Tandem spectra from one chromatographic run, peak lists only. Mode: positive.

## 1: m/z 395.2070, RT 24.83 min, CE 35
| m/z | Abundance |
| ---: | ---: |
| 159.0958 | 19 |
| 177.1469 | 8 |
| 187.2116 | 15 |
| 215.1445 | 28 |
| 233.2530 | 7 |
| 266.1563 | 6 |
| 296.0908 | 13 |
| 304.3338 | 9 |
| 305.0893 | 8 |
| 317.0926 | 5 |
| 349.0364 | 17 |
| 363.1717 | 35 |
| 377.2511 | 100 |
| 386.0077 | 12 |

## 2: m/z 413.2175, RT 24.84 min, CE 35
| m/z | Abundance |
| ---: | ---: |
| 163.0703 | 24 |
| 266.9610 | 29 |
| 343.8680 | 37 |
| 344.8085 | 60 |
| 359.2635 | 19 |
| 367.1779 | 32 |
| 368.7296 | 18 |
| 381.1848 | 49 |
| 382.2837 | 27 |
| 385.3224 | 20 |
| 394.1070 | 25 |
| 395.4290 | 100 |
| 404.0008 | 31 |
| 405.1455 | 24 |

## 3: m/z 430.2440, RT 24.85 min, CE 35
| m/z | Abundance |
| ---: | ---: |
| 189.1866 | 35 |
| 231.0126 | 27 |
| 233.2109 | 100 |
| 248.1217 | 12 |
| 255.0691 | 13 |
| 266.0584 | 7 |
| 273.2707 | 21 |
| 359.1816 | 22 |
| 370.1187 | 12 |
| 376.9931 | 14 |
| 386.7086 | 18 |
| 394.1886 | 14 |
| 412.2228 | 28 |
| 412.9331 | 6 |

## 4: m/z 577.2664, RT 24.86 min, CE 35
| m/z | Abundance |
| ---: | ---: |
| 215.2423 | 25 |
| 233.2845 | 18 |
| 286.2261 | 15 |
| 321.1437 | 18 |
| 365.2743 | 23 |
| 376.8126 | 39 |
| 377.4180 | 18 |
| 395.1385 | 100 |
| 396.3630 | 14 |
| 482.6601 | 17 |
| 533.4659 | 18 |
| 540.9189 | 21 |
| 548.3907 | 73 |
| 559.2639 | 98 |

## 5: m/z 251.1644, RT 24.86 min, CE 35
| m/z | Abundance |
| ---: | ---: |
| 86.1115 | 23 |
| 117.1278 | 22 |
| 130.0688 | 8 |
| 135.0276 | 7 |
| 157.1362 | 8 |
| 167.1822 | 10 |
| 175.0719 | 26 |
| 186.9737 | 10 |
| 191.0310 | 5 |
| 195.0024 | 12 |
| 197.1236 | 6 |
| 205.1466 | 9 |
| 215.1630 | 18 |
| 232.9994 | 100 |

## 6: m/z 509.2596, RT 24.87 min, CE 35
| m/z | Abundance |
| ---: | ---: |
| 183.0547 | 7 |
| 231.1298 | 8 |
| 241.2394 | 12 |
| 243.0058 | 34 |
| 261.0487 | 62 |
| 360.0637 | 10 |
| 387.3803 | 8 |
| 455.2376 | 11 |
| 463.4961 | 10 |
| 465.4236 | 13 |
| 473.0890 | 31 |
| 481.3853 | 31 |
| 491.0837 | 100 |
| 494.0144 | 14 |

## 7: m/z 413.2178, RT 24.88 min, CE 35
| m/z | Abundance |
| ---: | ---: |
| 183.1357 | 30 |
| 200.8846 | 31 |
| 300.3555 | 31 |
| 345.0491 | 83 |
| 349.1190 | 22 |
| 364.4298 | 50 |
| 377.0833 | 29 |
| 379.6949 | 22 |
| 381.2538 | 100 |
| 382.3105 | 48 |
| 388.9803 | 25 |
| 395.3677 | 83 |
| 401.3041 | 29 |
| 403.9436 | 31 |

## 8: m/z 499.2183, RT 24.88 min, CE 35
| m/z | Abundance |
| ---: | ---: |
| 231.1610 | 21 |
| 305.3414 | 28 |
| 319.1627 | 46 |
| 323.2245 | 35 |
| 337.1346 | 45 |
| 347.0894 | 18 |
| 375.2858 | 28 |
| 381.1935 | 21 |
| 406.3278 | 24 |
| 453.1615 | 27 |
| 462.8677 | 38 |
| 481.2676 | 87 |
| 482.3192 | 77 |
| 490.5154 | 100 |

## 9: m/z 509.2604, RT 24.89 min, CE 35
| m/z | Abundance |
| ---: | ---: |
| 225.0927 | 11 |
| 243.0803 | 46 |
| 245.1269 | 7 |
| 260.9420 | 89 |
| 346.1781 | 7 |
| 401.1888 | 9 |
| 435.1027 | 7 |
| 463.4146 | 7 |
| 465.3140 | 12 |
| 472.9800 | 28 |
| 477.6946 | 8 |
| 481.4023 | 20 |
| 490.4510 | 14 |
| 491.1778 | 100 |

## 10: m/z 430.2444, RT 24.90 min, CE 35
| m/z | Abundance |
| ---: | ---: |
| 189.1847 | 39 |
| 203.1357 | 14 |
| 212.0916 | 14 |
| 231.2796 | 23 |
| 233.2635 | 71 |
| 260.2089 | 13 |
| 266.2266 | 17 |
| 268.1945 | 17 |
| 273.1168 | 22 |
| 286.2275 | 26 |
| 359.0981 | 14 |
| 377.0644 | 18 |
| 412.4502 | 100 |
| 421.0705 | 26 |

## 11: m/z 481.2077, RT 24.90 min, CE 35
| m/z | Abundance |
| ---: | ---: |
| 341.3168 | 4 |
| 359.1298 | 8 |
| 377.0970 | 3 |
| 417.2300 | 2 |
| 419.2483 | 5 |
| 435.1453 | 5 |
| 445.1181 | 7 |
| 463.1159 | 100 |

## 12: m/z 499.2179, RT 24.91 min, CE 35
| m/z | Abundance |
| ---: | ---: |
| 163.1299 | 100 |
| 233.1610 | 16 |
| 311.0212 | 17 |
| 317.2775 | 19 |
| 319.2923 | 16 |
| 337.1394 | 16 |
| 425.0210 | 35 |
| 444.7734 | 31 |
| 453.1687 | 32 |
| 462.9770 | 63 |
| 476.6968 | 34 |
| 480.8880 | 69 |
| 481.5025 | 18 |
| 490.8504 | 23 |

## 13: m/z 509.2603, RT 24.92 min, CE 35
| m/z | Abundance |
| ---: | ---: |
| 183.0668 | 16 |
| 243.2405 | 23 |
| 261.0303 | 91 |
| 265.1881 | 8 |
| 332.8580 | 6 |
| 347.2141 | 8 |
| 464.1472 | 5 |
| 466.9330 | 6 |
| 473.2245 | 25 |
| 477.1969 | 7 |
| 480.9772 | 11 |
| 490.4562 | 16 |
| 491.0773 | 100 |
| 495.3633 | 7 |

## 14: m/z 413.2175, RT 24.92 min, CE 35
| m/z | Abundance |
| ---: | ---: |
| 233.0643 | 13 |
| 266.3239 | 18 |
| 269.2552 | 18 |
| 290.2523 | 16 |
| 299.8684 | 12 |
| 308.1093 | 12 |
| 344.6659 | 19 |
| 367.4384 | 14 |
| 371.9517 | 15 |
| 377.0130 | 27 |
| 381.0905 | 38 |
| 383.2744 | 13 |
| 395.3424 | 100 |
| 401.2591 | 57 |

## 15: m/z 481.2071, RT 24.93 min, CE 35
| m/z | Abundance |
| ---: | ---: |
| 323.1766 | 2 |
| 341.1666 | 3 |
| 359.2462 | 9 |
| 377.0986 | 3 |
| 417.1626 | 3 |
| 419.2252 | 5 |
| 435.1736 | 5 |
| 445.1994 | 9 |
| 463.1190 | 100 |

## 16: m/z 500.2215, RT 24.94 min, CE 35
| m/z | Abundance |
| ---: | ---: |
| 163.0783 | 38 |
| 231.0762 | 22 |
| 270.2950 | 19 |
| 307.7161 | 38 |
| 320.1917 | 52 |
| 370.1843 | 22 |
| 375.8857 | 41 |
| 384.1441 | 37 |
| 438.2042 | 22 |
| 439.7196 | 100 |
| 454.4035 | 32 |
| 456.5107 | 25 |
| 464.5065 | 88 |
| 482.1516 | 55 |

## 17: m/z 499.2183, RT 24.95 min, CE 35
| m/z | Abundance |
| ---: | ---: |
| 163.1967 | 95 |
| 233.1773 | 31 |
| 307.3763 | 12 |
| 319.1810 | 100 |
| 327.7334 | 11 |
| 351.8330 | 10 |
| 368.9078 | 9 |
| 393.9367 | 9 |
| 416.9704 | 13 |
| 437.3157 | 9 |
| 453.2764 | 18 |
| 455.1693 | 10 |
| 481.0835 | 69 |
| 490.0398 | 14 |

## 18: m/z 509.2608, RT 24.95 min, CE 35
| m/z | Abundance |
| ---: | ---: |
| 183.1594 | 9 |
| 243.1226 | 21 |
| 261.2176 | 25 |
| 298.2644 | 4 |
| 335.2404 | 5 |
| 347.1523 | 9 |
| 375.1175 | 4 |
| 382.2220 | 5 |
| 396.2577 | 5 |
| 415.9045 | 8 |
| 472.9831 | 22 |
| 481.2288 | 8 |
| 491.0961 | 100 |
| 499.8550 | 4 |

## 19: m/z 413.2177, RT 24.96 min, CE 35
| m/z | Abundance |
| ---: | ---: |
| 158.9537 | 14 |
| 256.2487 | 10 |
| 266.1639 | 14 |
| 322.1099 | 11 |
| 324.3648 | 11 |
| 327.2511 | 10 |
| 343.9517 | 21 |
| 345.0422 | 100 |
| 377.2222 | 10 |
| 381.0934 | 43 |
| 382.4210 | 21 |
| 394.4497 | 32 |
| 395.2660 | 85 |
| 404.1424 | 31 |

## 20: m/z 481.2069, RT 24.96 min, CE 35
| m/z | Abundance |
| ---: | ---: |
| 249.0551 | 3 |
| 323.1555 | 3 |
| 341.3105 | 3 |
| 359.2115 | 9 |
| 377.1210 | 3 |
| 395.1867 | 2 |
| 417.2426 | 3 |
| 419.2303 | 5 |
| 435.1082 | 6 |
| 445.0756 | 7 |
| 463.1021 | 100 |

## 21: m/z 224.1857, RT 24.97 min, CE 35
| m/z | Abundance |
| ---: | ---: |
| 207.1362 | 100 |

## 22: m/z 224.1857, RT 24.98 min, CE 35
| m/z | Abundance |
| ---: | ---: |
| 207.1155 | 100 |
| 208.1530 | 2 |

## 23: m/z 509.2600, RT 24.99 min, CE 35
| m/z | Abundance |
| ---: | ---: |
| 260.8728 | 45 |
| 347.2384 | 49 |
| 374.2774 | 13 |
| 379.2366 | 17 |
| 388.0469 | 10 |
| 409.7598 | 14 |
| 419.2997 | 10 |
| 453.1458 | 12 |
| 454.7087 | 19 |
| 463.0452 | 13 |
| 472.0200 | 24 |
| 472.9755 | 24 |
| 491.0641 | 100 |
| 499.7209 | 20 |

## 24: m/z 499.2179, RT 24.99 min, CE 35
| m/z | Abundance |
| ---: | ---: |
| 163.0663 | 56 |
| 256.1820 | 17 |
| 307.0263 | 17 |
| 311.3893 | 19 |
| 319.1307 | 100 |
| 337.0641 | 15 |
| 394.3291 | 20 |
| 433.6842 | 28 |
| 436.1106 | 18 |
| 442.0773 | 24 |
| 453.9019 | 16 |
| 470.3356 | 23 |
| 480.9994 | 92 |
| 490.2039 | 31 |

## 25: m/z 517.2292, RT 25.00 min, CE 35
| m/z | Abundance |
| ---: | ---: |
| 205.1862 | 21 |
| 223.1634 | 19 |
| 233.0547 | 5 |
| 234.0335 | 4 |
| 251.1986 | 3 |
| 268.9983 | 52 |
| 399.3047 | 3 |
| 446.1522 | 4 |
| 452.7880 | 2 |
| 463.0787 | 3 |
| 464.0663 | 5 |
| 480.8561 | 16 |
| 482.1003 | 8 |
| 499.0203 | 100 |

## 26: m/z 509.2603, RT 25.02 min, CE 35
| m/z | Abundance |
| ---: | ---: |
| 243.0851 | 34 |
| 261.2258 | 26 |
| 317.0710 | 21 |
| 347.0344 | 24 |
| 396.1601 | 21 |
| 412.9440 | 14 |
| 427.6594 | 30 |
| 448.2582 | 15 |
| 463.3964 | 17 |
| 465.4003 | 44 |
| 472.9150 | 66 |
| 481.0820 | 21 |
| 491.2001 | 100 |
| 500.6113 | 29 |

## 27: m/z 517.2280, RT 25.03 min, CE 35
| m/z | Abundance |
| ---: | ---: |
| 187.1578 | 3 |
| 205.1739 | 14 |
| 223.1082 | 12 |
| 233.2556 | 4 |
| 234.1953 | 2 |
| 269.0078 | 39 |
| 452.8041 | 3 |
| 464.1244 | 3 |
| 470.7433 | 3 |
| 481.0283 | 8 |
| 481.8853 | 3 |
| 499.0160 | 100 |

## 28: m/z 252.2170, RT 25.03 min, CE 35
| m/z | Abundance |
| ---: | ---: |
| 207.1348 | 100 |

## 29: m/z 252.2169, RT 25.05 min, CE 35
| m/z | Abundance |
| ---: | ---: |
| 207.0828 | 100 |

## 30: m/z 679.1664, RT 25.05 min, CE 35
| m/z | Abundance |
| ---: | ---: |
| 319.1882 | 50 |
| 337.0453 | 33 |
| 395.3626 | 22 |
| 499.0280 | 88 |
| 517.1188 | 24 |
| 585.7999 | 28 |
| 596.5523 | 28 |
| 635.1935 | 26 |
| 644.5077 | 23 |
| 647.1436 | 81 |
| 657.1654 | 23 |
| 660.6409 | 19 |
| 661.3712 | 100 |
| 662.5750 | 42 |

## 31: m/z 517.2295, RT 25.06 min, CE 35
| m/z | Abundance |
| ---: | ---: |
| 205.1687 | 7 |
| 223.2182 | 6 |
| 269.0470 | 16 |
| 337.0718 | 4 |
| 445.9404 | 2 |
| 463.0481 | 3 |
| 471.0062 | 3 |
| 481.1323 | 4 |
| 499.1141 | 100 |
| 508.3053 | 2 |

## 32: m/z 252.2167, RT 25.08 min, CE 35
| m/z | Abundance |
| ---: | ---: |
| 207.0814 | 100 |
| 234.1959 | 4 |

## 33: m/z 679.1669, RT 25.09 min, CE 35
| m/z | Abundance |
| ---: | ---: |
| 319.1371 | 100 |
| 337.0363 | 48 |
| 361.0504 | 16 |
| 374.1573 | 12 |
| 485.0345 | 26 |
| 498.9769 | 64 |
| 499.7448 | 20 |
| 517.2050 | 61 |
| 531.5690 | 19 |
| 563.6105 | 16 |
| 569.3130 | 15 |
| 598.2534 | 25 |
| 611.2358 | 23 |
| 661.0743 | 88 |

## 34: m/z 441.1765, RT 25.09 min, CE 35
| m/z | Abundance |
| ---: | ---: |
| 221.2390 | 14 |
| 229.1857 | 15 |
| 248.1068 | 17 |
| 279.0999 | 29 |
| 289.3515 | 27 |
| 299.0775 | 21 |
| 358.9257 | 100 |
| 360.4150 | 38 |
| 366.0969 | 20 |
| 374.7660 | 17 |
| 381.2294 | 45 |
| 414.4724 | 55 |
| 423.2992 | 98 |
| 431.8627 | 68 |

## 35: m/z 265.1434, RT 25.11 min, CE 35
| m/z | Abundance |
| ---: | ---: |
| 119.1303 | 17 |
| 152.1083 | 12 |
| 166.0777 | 14 |
| 167.0262 | 10 |
| 195.0366 | 9 |
| 202.1859 | 82 |
| 205.1063 | 10 |
| 214.8101 | 14 |
| 219.0728 | 9 |
| 229.1031 | 14 |
| 236.9853 | 9 |
| 237.9409 | 100 |
| 247.0955 | 85 |
| 248.2177 | 18 |

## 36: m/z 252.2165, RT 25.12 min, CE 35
| m/z | Abundance |
| ---: | ---: |
| 207.1007 | 100 |
| 235.0469 | 3 |

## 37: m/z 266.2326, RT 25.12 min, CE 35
| m/z | Abundance |
| ---: | ---: |
| 138.0445 | 6 |
| 166.0701 | 16 |
| 167.0342 | 15 |
| 174.0070 | 12 |
| 181.1414 | 3 |
| 194.9984 | 5 |
| 201.9955 | 65 |
| 222.1323 | 5 |
| 222.9743 | 4 |
| 225.1744 | 16 |
| 230.2231 | 6 |
| 237.9976 | 100 |
| 239.1097 | 4 |
| 249.2331 | 33 |

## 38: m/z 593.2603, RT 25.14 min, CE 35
| m/z | Abundance |
| ---: | ---: |
| 248.9651 | 15 |
| 375.1782 | 22 |
| 381.1802 | 64 |
| 392.7889 | 19 |
| 395.2564 | 21 |
| 411.1682 | 17 |
| 496.3832 | 96 |
| 538.9061 | 28 |
| 557.0389 | 100 |
| 557.6920 | 17 |
| 574.3868 | 38 |
| 575.1175 | 63 |
| 576.1522 | 18 |
| 578.3660 | 12 |

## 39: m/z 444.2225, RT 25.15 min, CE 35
| m/z | Abundance |
| ---: | ---: |
| 185.2082 | 4 |
| 187.1891 | 8 |
| 229.2236 | 14 |
| 233.1491 | 15 |
| 247.1320 | 48 |
| 264.8219 | 100 |
| 293.2004 | 15 |
| 354.0135 | 7 |
| 362.6738 | 5 |
| 382.1461 | 15 |
| 395.4430 | 11 |
| 402.8442 | 5 |
| 408.2116 | 12 |
| 426.3443 | 46 |

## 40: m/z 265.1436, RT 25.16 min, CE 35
| m/z | Abundance |
| ---: | ---: |
| 134.9300 | 13 |
| 165.9031 | 19 |
| 167.0526 | 16 |
| 173.9996 | 18 |
| 175.0222 | 15 |
| 202.0172 | 60 |
| 204.8951 | 28 |
| 209.1873 | 18 |
| 219.0235 | 32 |
| 223.1531 | 17 |
| 237.2707 | 60 |
| 238.0908 | 100 |
| 247.1227 | 46 |
| 256.1381 | 28 |

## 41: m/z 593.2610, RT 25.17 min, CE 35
| m/z | Abundance |
| ---: | ---: |
| 375.0037 | 41 |
| 381.2887 | 30 |
| 392.7277 | 28 |
| 395.2214 | 14 |
| 410.8574 | 16 |
| 496.3108 | 51 |
| 503.0423 | 20 |
| 538.9970 | 17 |
| 544.5195 | 15 |
| 549.3187 | 23 |
| 557.0986 | 100 |
| 574.2176 | 39 |
| 575.1641 | 59 |
| 576.2347 | 13 |

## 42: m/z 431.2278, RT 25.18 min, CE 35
| m/z | Abundance |
| ---: | ---: |
| 241.1244 | 43 |
| 251.2141 | 33 |
| 268.2446 | 18 |
| 347.8600 | 29 |
| 359.1844 | 24 |
| 371.4107 | 26 |
| 391.2289 | 20 |
| 395.7141 | 22 |
| 412.7241 | 53 |
| 413.4180 | 71 |
| 414.2299 | 22 |
| 415.2262 | 100 |
| 421.9826 | 26 |
| 422.6690 | 45 |

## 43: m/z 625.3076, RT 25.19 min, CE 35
| m/z | Abundance |
| ---: | ---: |
| 381.1987 | 15 |
| 395.2531 | 20 |
| 396.4839 | 3 |
| 413.1813 | 72 |
| 415.3148 | 3 |
| 418.0853 | 3 |
| 448.2711 | 3 |
| 450.3595 | 5 |
| 496.3884 | 4 |
| 502.1891 | 3 |
| 537.3170 | 3 |
| 593.3621 | 11 |
| 607.2572 | 100 |
| 608.3339 | 13 |

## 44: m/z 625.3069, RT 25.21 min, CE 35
| m/z | Abundance |
| ---: | ---: |
| 195.1075 | 3 |
| 381.2338 | 16 |
| 395.2302 | 17 |
| 413.1810 | 65 |
| 415.1800 | 6 |
| 448.1285 | 3 |
| 496.3112 | 3 |
| 537.4274 | 3 |
| 544.3868 | 2 |
| 592.8821 | 3 |
| 593.5083 | 9 |
| 607.2953 | 100 |
| 608.2742 | 14 |

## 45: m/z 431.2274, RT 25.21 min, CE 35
| m/z | Abundance |
| ---: | ---: |
| 232.9491 | 27 |
| 238.9571 | 10 |
| 293.8701 | 12 |
| 325.0933 | 19 |
| 330.1714 | 16 |
| 341.0945 | 16 |
| 359.3755 | 8 |
| 360.9822 | 9 |
| 368.2263 | 20 |
| 382.6960 | 10 |
| 400.8336 | 24 |
| 413.2006 | 100 |
| 421.1064 | 9 |
| 422.4048 | 41 |

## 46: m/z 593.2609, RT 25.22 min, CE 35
| m/z | Abundance |
| ---: | ---: |
| 213.1882 | 12 |
| 255.0273 | 20 |
| 267.1818 | 15 |
| 344.0673 | 14 |
| 381.1537 | 63 |
| 393.3130 | 23 |
| 395.0162 | 12 |
| 396.3882 | 11 |
| 435.3251 | 14 |
| 496.3318 | 44 |
| 557.0240 | 100 |
| 570.9424 | 34 |
| 574.9442 | 70 |
| 581.9523 | 15 |

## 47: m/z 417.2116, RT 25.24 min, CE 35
| m/z | Abundance |
| ---: | ---: |
| 255.0981 | 18 |
| 261.1586 | 27 |
| 273.1691 | 20 |
| 278.3458 | 11 |
| 342.6663 | 18 |
| 347.0439 | 39 |
| 350.8256 | 11 |
| 371.3454 | 20 |
| 393.0970 | 25 |
| 396.4417 | 15 |
| 398.9202 | 100 |
| 400.1196 | 13 |
| 405.4164 | 17 |
| 407.3094 | 23 |

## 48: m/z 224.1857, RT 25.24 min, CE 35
| m/z | Abundance |
| ---: | ---: |
| 178.0181 | 2 |
| 183.0788 | 20 |
| 207.0688 | 100 |
| 208.1365 | 12 |

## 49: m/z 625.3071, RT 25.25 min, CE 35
| m/z | Abundance |
| ---: | ---: |
| 195.1992 | 3 |
| 381.2841 | 14 |
| 395.1934 | 18 |
| 413.3132 | 57 |
| 414.1805 | 2 |
| 415.4102 | 9 |
| 496.3999 | 2 |
| 537.0689 | 2 |
| 593.2921 | 9 |
| 607.2476 | 100 |
| 608.3370 | 21 |

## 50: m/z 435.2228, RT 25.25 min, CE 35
| m/z | Abundance |
| ---: | ---: |
| 185.1824 | 3 |
| 273.1821 | 100 |

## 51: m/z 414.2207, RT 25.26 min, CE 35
| m/z | Abundance |
| ---: | ---: |
| 201.1843 | 3 |
| 255.2813 | 3 |
| 273.0044 | 6 |
| 302.1390 | 3 |
| 318.2676 | 4 |
| 323.6589 | 5 |
| 345.4150 | 8 |
| 346.0517 | 100 |
| 354.2860 | 5 |
| 368.4131 | 5 |
| 370.7430 | 3 |
| 372.9418 | 4 |
| 395.7508 | 12 |
| 404.8971 | 7 |

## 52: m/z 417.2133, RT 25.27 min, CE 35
| m/z | Abundance |
| ---: | ---: |
| 127.1134 | 14 |
| 181.0159 | 11 |
| 255.2215 | 38 |
| 256.2322 | 22 |
| 273.0499 | 50 |
| 291.1678 | 11 |
| 304.1335 | 17 |
| 348.9294 | 25 |
| 354.3707 | 17 |
| 356.8649 | 28 |
| 396.8670 | 19 |
| 398.4472 | 97 |
| 399.2928 | 100 |
| 408.1198 | 37 |

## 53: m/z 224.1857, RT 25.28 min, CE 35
| m/z | Abundance |
| ---: | ---: |
| 182.9790 | 15 |
| 207.1044 | 100 |
| 208.0784 | 9 |
| 210.0957 | 3 |

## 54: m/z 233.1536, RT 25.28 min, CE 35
| m/z | Abundance |
| ---: | ---: |
| 113.0490 | 5 |
| 119.1219 | 10 |
| 123.1066 | 4 |
| 131.1438 | 7 |
| 141.0937 | 6 |
| 145.1795 | 10 |
| 157.1994 | 9 |
| 159.1240 | 65 |
| 173.1628 | 4 |
| 187.1488 | 100 |
| 189.1994 | 2 |
| 197.2111 | 10 |
| 205.1985 | 9 |
| 215.1774 | 34 |

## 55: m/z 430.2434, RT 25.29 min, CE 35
| m/z | Abundance |
| ---: | ---: |
| 147.1496 | 12 |
| 205.2192 | 15 |
| 233.1619 | 100 |
| 253.2820 | 47 |
| 271.3419 | 60 |
| 273.3225 | 27 |
| 307.0576 | 9 |
| 357.2719 | 6 |
| 376.9431 | 12 |
| 381.9472 | 7 |
| 384.3863 | 12 |
| 395.1326 | 35 |
| 412.3877 | 54 |
| 413.4483 | 9 |

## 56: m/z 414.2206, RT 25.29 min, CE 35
| m/z | Abundance |
| ---: | ---: |
| 248.1277 | 3 |
| 255.2505 | 3 |
| 271.0744 | 2 |
| 273.2785 | 6 |
| 316.2074 | 3 |
| 345.9766 | 100 |
| 382.1701 | 2 |
| 395.8660 | 7 |

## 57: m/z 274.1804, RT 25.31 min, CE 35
| m/z | Abundance |
| ---: | ---: |
| 204.1450 | 3 |
| 215.2107 | 3 |
| 232.1888 | 2 |
| 246.1413 | 100 |
| 256.1890 | 8 |

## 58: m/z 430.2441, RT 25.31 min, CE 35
| m/z | Abundance |
| ---: | ---: |
| 157.1481 | 23 |
| 187.2280 | 40 |
| 205.1932 | 29 |
| 233.1089 | 100 |
| 250.8120 | 9 |
| 271.2373 | 90 |
| 351.4259 | 10 |
| 357.0394 | 28 |
| 371.1447 | 15 |
| 384.3006 | 25 |
| 394.1764 | 25 |
| 395.0141 | 42 |
| 402.1966 | 15 |
| 412.2466 | 57 |

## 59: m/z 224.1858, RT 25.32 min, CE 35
| m/z | Abundance |
| ---: | ---: |
| 183.0325 | 19 |
| 207.1031 | 100 |
| 208.0592 | 12 |
| 210.1627 | 6 |

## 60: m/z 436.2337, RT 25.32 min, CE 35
| m/z | Abundance |
| ---: | ---: |
| 185.0439 | 23 |
| 186.1228 | 18 |
| 204.0373 | 33 |
| 232.9886 | 9 |
| 273.1936 | 64 |
| 274.2308 | 100 |
| 324.1101 | 6 |
| 377.1765 | 7 |
| 400.2558 | 10 |
| 404.0546 | 15 |
| 418.2154 | 27 |
| 421.2323 | 7 |
| 425.8004 | 7 |
| 427.4132 | 7 |

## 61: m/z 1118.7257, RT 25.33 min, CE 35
| m/z | Abundance |
| ---: | ---: |
| 519.2456 | 31 |
| 526.3680 | 51 |
| 766.0167 | 42 |
| 938.4307 | 84 |
| 989.4292 | 97 |
| 1100.6543 | 100 |

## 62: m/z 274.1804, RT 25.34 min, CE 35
| m/z | Abundance |
| ---: | ---: |
| 187.2319 | 8 |
| 215.1749 | 2 |
| 246.1702 | 100 |
| 256.1819 | 6 |

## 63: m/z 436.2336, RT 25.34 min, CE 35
| m/z | Abundance |
| ---: | ---: |
| 185.1464 | 30 |
| 186.2357 | 14 |
| 187.2227 | 10 |
| 195.1761 | 13 |
| 203.9327 | 32 |
| 261.1643 | 3 |
| 273.0973 | 30 |
| 274.2032 | 100 |
| 349.3528 | 4 |
| 390.2936 | 6 |
| 400.1836 | 15 |
| 404.2533 | 7 |
| 408.2669 | 4 |
| 418.1882 | 39 |

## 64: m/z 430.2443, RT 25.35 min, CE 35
| m/z | Abundance |
| ---: | ---: |
| 187.2391 | 37 |
| 205.1070 | 35 |
| 215.2106 | 12 |
| 233.2539 | 97 |
| 253.3194 | 23 |
| 271.1547 | 33 |
| 273.3232 | 14 |
| 289.3310 | 9 |
| 316.7216 | 9 |
| 351.7505 | 7 |
| 370.0898 | 11 |
| 394.3374 | 36 |
| 395.1811 | 26 |
| 412.2161 | 100 |

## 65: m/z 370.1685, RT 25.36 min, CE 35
| m/z | Abundance |
| ---: | ---: |
| 231.1480 | 3 |
| 249.1311 | 100 |
| 352.1133 | 4 |

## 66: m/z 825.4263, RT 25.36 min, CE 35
| m/z | Abundance |
| ---: | ---: |
| 362.0170 | 21 |
| 496.9524 | 12 |
| 645.2958 | 12 |
| 663.4100 | 20 |
| 678.0159 | 45 |
| 710.9765 | 24 |
| 736.4361 | 12 |
| 742.7741 | 31 |
| 745.1039 | 28 |
| 750.5377 | 21 |
| 751.7964 | 10 |
| 804.3026 | 15 |
| 807.3730 | 100 |
| 808.4555 | 31 |

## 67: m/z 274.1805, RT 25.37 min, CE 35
| m/z | Abundance |
| ---: | ---: |
| 187.1303 | 9 |
| 246.1435 | 100 |
| 256.1848 | 6 |

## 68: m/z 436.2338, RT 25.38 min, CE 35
| m/z | Abundance |
| ---: | ---: |
| 185.1122 | 17 |
| 186.1498 | 26 |
| 187.1791 | 15 |
| 204.1794 | 63 |
| 214.2369 | 10 |
| 233.0438 | 11 |
| 273.0875 | 42 |
| 274.1416 | 100 |
| 275.0197 | 9 |
| 390.3637 | 11 |
| 400.2455 | 14 |
| 404.2172 | 20 |
| 408.2807 | 15 |
| 418.3188 | 33 |

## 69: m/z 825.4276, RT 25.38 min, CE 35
| m/z | Abundance |
| ---: | ---: |
| 312.8594 | 36 |
| 397.1830 | 27 |
| 407.0577 | 32 |
| 539.4988 | 39 |
| 564.0068 | 38 |
| 605.3702 | 34 |
| 728.7798 | 55 |
| 730.0965 | 69 |
| 742.2708 | 47 |
| 751.4515 | 54 |
| 781.4368 | 73 |
| 789.3064 | 36 |
| 807.6351 | 57 |
| 808.4774 | 100 |

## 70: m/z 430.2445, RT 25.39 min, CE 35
| m/z | Abundance |
| ---: | ---: |
| 159.1952 | 4 |
| 205.0971 | 10 |
| 233.1980 | 41 |
| 253.1583 | 6 |
| 271.3089 | 4 |
| 273.1351 | 6 |
| 333.7339 | 4 |
| 366.4436 | 6 |
| 370.1681 | 7 |
| 378.0187 | 6 |
| 384.1980 | 5 |
| 394.4214 | 29 |
| 395.3176 | 5 |
| 412.2978 | 100 |

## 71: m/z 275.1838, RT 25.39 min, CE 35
| m/z | Abundance |
| ---: | ---: |
| 187.2317 | 7 |
| 188.1810 | 12 |
| 205.1798 | 7 |
| 215.2362 | 3 |
| 216.2417 | 3 |
| 216.9863 | 2 |
| 231.2563 | 6 |
| 233.2390 | 3 |
| 247.2845 | 100 |
| 257.2133 | 14 |

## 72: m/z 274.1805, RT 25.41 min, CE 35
| m/z | Abundance |
| ---: | ---: |
| 215.2412 | 2 |
| 246.1223 | 100 |
| 256.1757 | 6 |

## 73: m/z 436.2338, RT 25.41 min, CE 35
| m/z | Abundance |
| ---: | ---: |
| 158.9799 | 18 |
| 185.1432 | 16 |
| 186.0569 | 13 |
| 187.1139 | 6 |
| 204.1417 | 59 |
| 233.2936 | 19 |
| 246.2433 | 6 |
| 273.0768 | 20 |
| 274.2795 | 100 |
| 390.1473 | 7 |
| 400.0197 | 5 |
| 404.1629 | 11 |
| 408.3203 | 14 |
| 418.3245 | 28 |

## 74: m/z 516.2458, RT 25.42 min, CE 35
| m/z | Abundance |
| ---: | ---: |
| 159.1904 | 21 |
| 197.1890 | 13 |
| 215.0840 | 26 |
| 231.0173 | 19 |
| 233.0836 | 100 |
| 248.9670 | 42 |
| 250.1069 | 9 |
| 284.1000 | 21 |
| 427.1061 | 12 |
| 445.0758 | 13 |
| 463.0895 | 71 |
| 480.2740 | 4 |
| 481.3585 | 6 |
| 498.9254 | 4 |

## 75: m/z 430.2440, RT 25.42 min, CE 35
| m/z | Abundance |
| ---: | ---: |
| 163.0518 | 12 |
| 187.2145 | 16 |
| 204.9747 | 14 |
| 233.1372 | 82 |
| 269.3275 | 7 |
| 273.1603 | 11 |
| 368.9585 | 7 |
| 370.0840 | 32 |
| 381.2840 | 10 |
| 382.1908 | 9 |
| 384.1588 | 16 |
| 394.3871 | 62 |
| 412.1787 | 100 |
| 421.3520 | 11 |

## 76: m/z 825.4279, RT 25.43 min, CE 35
| m/z | Abundance |
| ---: | ---: |
| 294.2218 | 47 |
| 473.3746 | 35 |
| 562.7047 | 29 |
| 643.6005 | 32 |
| 686.2345 | 36 |
| 703.9326 | 52 |
| 729.4742 | 23 |
| 737.9589 | 100 |
| 751.8832 | 24 |
| 761.6138 | 47 |
| 785.4079 | 27 |
| 802.8696 | 71 |
| 807.2839 | 64 |
| 808.2995 | 62 |

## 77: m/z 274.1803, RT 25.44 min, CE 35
| m/z | Abundance |
| ---: | ---: |
| 187.2238 | 14 |
| 204.2469 | 4 |
| 215.2292 | 4 |
| 232.1278 | 4 |
| 246.1927 | 100 |
| 256.1962 | 13 |

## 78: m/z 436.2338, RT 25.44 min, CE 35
| m/z | Abundance |
| ---: | ---: |
| 177.1676 | 10 |
| 186.1079 | 19 |
| 203.1535 | 15 |
| 204.2308 | 50 |
| 215.2159 | 10 |
| 244.2409 | 18 |
| 273.0695 | 21 |
| 274.1927 | 100 |
| 355.6576 | 16 |
| 385.2540 | 14 |
| 394.8217 | 24 |
| 408.1387 | 25 |
| 418.0714 | 65 |
| 419.2340 | 19 |

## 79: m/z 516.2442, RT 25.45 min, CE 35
| m/z | Abundance |
| ---: | ---: |
| 157.1675 | 12 |
| 159.1798 | 18 |
| 197.0726 | 11 |
| 215.1716 | 32 |
| 231.1002 | 21 |
| 233.0856 | 100 |
| 248.9593 | 44 |
| 249.9905 | 10 |
| 284.0373 | 18 |
| 427.0223 | 9 |
| 445.0244 | 18 |
| 463.1829 | 82 |
| 480.9028 | 8 |
| 498.1661 | 10 |

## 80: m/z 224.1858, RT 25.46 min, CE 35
| m/z | Abundance |
| ---: | ---: |
| 182.9816 | 24 |
| 207.1273 | 100 |
| 208.1753 | 14 |
| 215.2242 | 2 |

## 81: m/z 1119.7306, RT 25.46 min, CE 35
| m/z | Abundance |
| ---: | ---: |
| 597.7596 | 99 |
| 757.3162 | 11 |
| 865.6422 | 14 |
| 944.3347 | 47 |
| 957.0193 | 50 |
| 980.5258 | 25 |
| 981.1965 | 15 |
| 1078.9600 | 15 |
| 1088.9294 | 93 |
| 1090.5352 | 100 |

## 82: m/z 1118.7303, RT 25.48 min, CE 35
| m/z | Abundance |
| ---: | ---: |
| 620.2268 | 45 |
| 682.4119 | 74 |
| 692.3660 | 67 |
| 1063.9750 | 18 |
| 1100.9946 | 100 |

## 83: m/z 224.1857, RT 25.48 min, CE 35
| m/z | Abundance |
| ---: | ---: |
| 183.0633 | 24 |
| 207.1653 | 100 |
| 208.0773 | 21 |
| 210.1602 | 2 |

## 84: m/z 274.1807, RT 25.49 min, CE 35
| m/z | Abundance |
| ---: | ---: |
| 160.1909 | 2 |
| 187.1945 | 14 |
| 210.2000 | 4 |
| 215.1485 | 7 |
| 232.1839 | 5 |
| 246.2136 | 100 |
| 256.2607 | 22 |

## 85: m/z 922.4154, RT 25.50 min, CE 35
| m/z | Abundance |
| ---: | ---: |
| 486.2577 | 44 |
| 514.3363 | 23 |
| 598.1618 | 37 |
| 599.0770 | 31 |
| 643.3106 | 31 |
| 658.1727 | 10 |
| 730.1951 | 100 |
| 790.1254 | 29 |
| 849.2418 | 65 |
| 852.4111 | 44 |
| 858.5405 | 39 |
| 861.5411 | 26 |
| 870.3715 | 47 |
| 904.1902 | 14 |

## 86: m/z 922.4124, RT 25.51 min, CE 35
| m/z | Abundance |
| ---: | ---: |
| 564.5269 | 31 |
| 569.4053 | 54 |
| 706.9008 | 60 |
| 716.4601 | 56 |
| 734.5941 | 15 |
| 741.9802 | 67 |
| 760.0156 | 51 |
| 789.9580 | 100 |
| 812.2686 | 42 |
| 818.4081 | 20 |
| 826.2755 | 81 |
| 832.0271 | 40 |
| 872.9911 | 36 |
| 904.0599 | 47 |

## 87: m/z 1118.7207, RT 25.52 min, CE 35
| m/z | Abundance |
| ---: | ---: |
| 429.3643 | 8 |
| 761.8797 | 14 |
| 792.5024 | 12 |
| 795.9911 | 100 |
| 862.5601 | 14 |
| 900.7133 | 29 |
| 920.3320 | 25 |
| 932.9474 | 15 |
| 938.1763 | 21 |
| 1100.1912 | 13 |

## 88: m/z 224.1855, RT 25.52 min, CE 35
| m/z | Abundance |
| ---: | ---: |
| 168.1348 | 3 |
| 182.8959 | 27 |
| 187.1403 | 2 |
| 196.9507 | 3 |
| 207.0814 | 100 |
| 208.0705 | 26 |

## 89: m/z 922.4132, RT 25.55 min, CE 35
| m/z | Abundance |
| ---: | ---: |
| 626.4053 | 43 |
| 627.1277 | 36 |
| 648.4221 | 35 |
| 680.0550 | 39 |
| 688.5652 | 30 |
| 692.4666 | 34 |
| 724.3157 | 45 |
| 758.6025 | 30 |
| 760.2650 | 100 |
| 791.7646 | 97 |
| 831.9343 | 39 |
| 878.4219 | 29 |
| 900.5649 | 27 |
| 904.2036 | 89 |

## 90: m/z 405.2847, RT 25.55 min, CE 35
| m/z | Abundance |
| ---: | ---: |
| 141.1378 | 7 |
| 213.2149 | 8 |
| 297.2072 | 8 |
| 300.9115 | 7 |
| 303.2989 | 7 |
| 323.3725 | 14 |
| 331.7763 | 18 |
| 343.1468 | 9 |
| 361.2450 | 17 |
| 363.1060 | 7 |
| 369.1952 | 100 |
| 374.2530 | 12 |
| 387.1274 | 20 |
| 395.9468 | 71 |

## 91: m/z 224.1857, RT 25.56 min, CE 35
| m/z | Abundance |
| ---: | ---: |
| 182.8808 | 23 |
| 207.0341 | 100 |
| 208.0025 | 17 |
| 210.1298 | 2 |

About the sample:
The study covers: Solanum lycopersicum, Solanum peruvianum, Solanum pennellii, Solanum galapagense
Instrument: LTQ-FT (Thermo Fisher Scientific)
This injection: cultivar: LA1777; tissue: fruit; organism: Solanum habrochaites
Dataset: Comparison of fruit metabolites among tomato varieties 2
